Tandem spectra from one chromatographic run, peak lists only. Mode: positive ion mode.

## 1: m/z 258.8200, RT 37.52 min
strong (>30%): 82.9481
medium (5-30%): 174.0109

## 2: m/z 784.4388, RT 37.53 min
strong (>30%): 432.6859 483.3573 562.6079
medium (5-30%): 254.8134

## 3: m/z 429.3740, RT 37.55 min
strong (>30%): 321.3152 338.3445 429.3715
medium (5-30%): 97.0990 159.1136 170.1557 240.2341 303.2947 303.3159 393.3643
weak (<5%): 111.1184 125.0963 157.0931 175.1185

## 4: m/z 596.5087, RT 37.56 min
strong (>30%): 311.2937 312.3278 340.3661 579.4612 596.5090
medium (5-30%): 57.0731 89.0584 133.0832 177.1150 283.2651 330.3300 579.4868 579.5065
weak (<5%): 254.8237

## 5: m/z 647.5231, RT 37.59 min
strong (>30%): 147.1160

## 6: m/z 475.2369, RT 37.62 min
strong (>30%): 475.2311
medium (5-30%): 354.1388 355.1493 459.2036
weak (<5%): 149.0157 311.0840 312.1315 323.1299 323.1476 326.1239 339.1021 339.1211 339.1380 340.1302 341.1211 341.1335 353.1449 446.2276 457.1163 458.2183

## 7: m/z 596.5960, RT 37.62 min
strong (>30%): 311.2968 312.3242 596.5886
medium (5-30%): 283.2657 340.3411 340.3668
weak (<5%): 89.0611 177.1253 310.3464 330.3297 579.5134

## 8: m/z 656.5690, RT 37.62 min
strong (>30%): 399.3500 638.5850 638.6233
medium (5-30%): 100.0756 282.2849 283.2823 357.3137 400.3681 595.5598 638.5462
weak (<5%): 399.3654

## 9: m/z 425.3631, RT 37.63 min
strong (>30%): 281.1313 365.1906 365.2110 425.3668

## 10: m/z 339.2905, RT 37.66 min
strong (>30%): 55.0597 70.0757

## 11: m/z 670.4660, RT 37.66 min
strong (>30%): 385.3167 415.0383 501.3705 519.3595
medium (5-30%): 135.0744 239.2412 385.2931

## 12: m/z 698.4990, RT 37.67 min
strong (>30%): 119.0845 385.2999 501.3602 519.3754 551.5096 653.4298
medium (5-30%): 129.0491 133.0629 135.0859 239.2392 239.2575 385.2836 425.3433 501.3305 519.3411 519.4122 640.2969 653.4678 681.4660
weak (<5%): 111.0419 117.0700

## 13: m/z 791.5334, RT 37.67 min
strong (>30%): 791.5419
medium (5-30%): 509.2664
weak (<5%): 330.9829 537.2902 537.3131 615.5146

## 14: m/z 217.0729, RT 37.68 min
strong (>30%): 133.9328 189.1372
medium (5-30%): 80.9488

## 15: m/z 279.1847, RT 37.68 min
strong (>30%): 149.0243 201.0479
medium (5-30%): 121.0289 173.0523
weak (<5%): 65.0411 77.0409 93.0346 171.0377 183.0396

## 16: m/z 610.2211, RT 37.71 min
strong (>30%): 221.0840 266.9989 355.0720
medium (5-30%): 73.0488 147.0665 250.9636 265.0192 281.0522 326.9660 371.0930 400.9774 400.9994 415.0377
weak (<5%): 207.0298 577.1138

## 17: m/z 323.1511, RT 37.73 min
strong (>30%): 137.0257 193.0108 305.1301
medium (5-30%): 109.0235
weak (<5%): 80.9565

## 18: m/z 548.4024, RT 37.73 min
strong (>30%): 193.0136 194.0182 305.1350 306.1398
weak (<5%): 71.0873 165.0173 305.1771

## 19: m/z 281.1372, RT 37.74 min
strong (>30%): 122.0446 135.0858 151.0312 203.0557
medium (5-30%): 65.0422 69.0352

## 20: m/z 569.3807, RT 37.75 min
strong (>30%): 569.3867
weak (<5%): 311.3132 443.3054 457.2631

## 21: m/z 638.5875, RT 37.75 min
strong (>30%): 638.5804
medium (5-30%): 283.2568
weak (<5%): 100.0816

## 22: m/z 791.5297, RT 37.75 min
strong (>30%): 791.5197
medium (5-30%): 509.2636
weak (<5%): 537.3036

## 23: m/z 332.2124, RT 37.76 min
strong (>30%): 91.0528 240.2715
medium (5-30%): 105.0515 332.2091

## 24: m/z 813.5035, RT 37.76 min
strong (>30%): 813.5035
medium (5-30%): 559.2764
weak (<5%): 531.2634

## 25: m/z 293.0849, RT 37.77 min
strong (>30%): 91.0571
medium (5-30%): 149.0188 149.0326 201.0447

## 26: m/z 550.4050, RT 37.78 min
strong (>30%): 195.0155 307.1380 307.1528 308.1330
medium (5-30%): 194.0186

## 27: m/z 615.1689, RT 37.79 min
strong (>30%): 281.0523 282.0606 283.0509 284.0567 357.0687 358.0658 360.0682 416.2508
medium (5-30%): 73.0511 209.0345 223.0509 223.0688 223.0825 267.0211 269.0010 282.0464 300.0916 356.0606 356.0811 357.0986

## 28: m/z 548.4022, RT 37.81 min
strong (>30%): 193.0135 305.1394 306.1432
medium (5-30%): 165.0192 194.0162 323.1515
weak (<5%): 71.0884 137.0240 304.1725

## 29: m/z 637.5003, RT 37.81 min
strong (>30%): 356.3139 637.4948
medium (5-30%): 74.0619 100.0769 282.2694 282.2860 569.3639
weak (<5%): 56.0484 231.9783 338.2866 635.5642

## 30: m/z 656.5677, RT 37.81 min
strong (>30%): 400.3557 638.5834
medium (5-30%): 100.0738 283.2843 284.2735 399.3539 400.3758 638.6067
weak (<5%): 282.2816 467.3887

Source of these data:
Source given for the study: vinegar
Acquired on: Agilent 5977B,  TripleTOF5600
Material: commercial vinegar
Study: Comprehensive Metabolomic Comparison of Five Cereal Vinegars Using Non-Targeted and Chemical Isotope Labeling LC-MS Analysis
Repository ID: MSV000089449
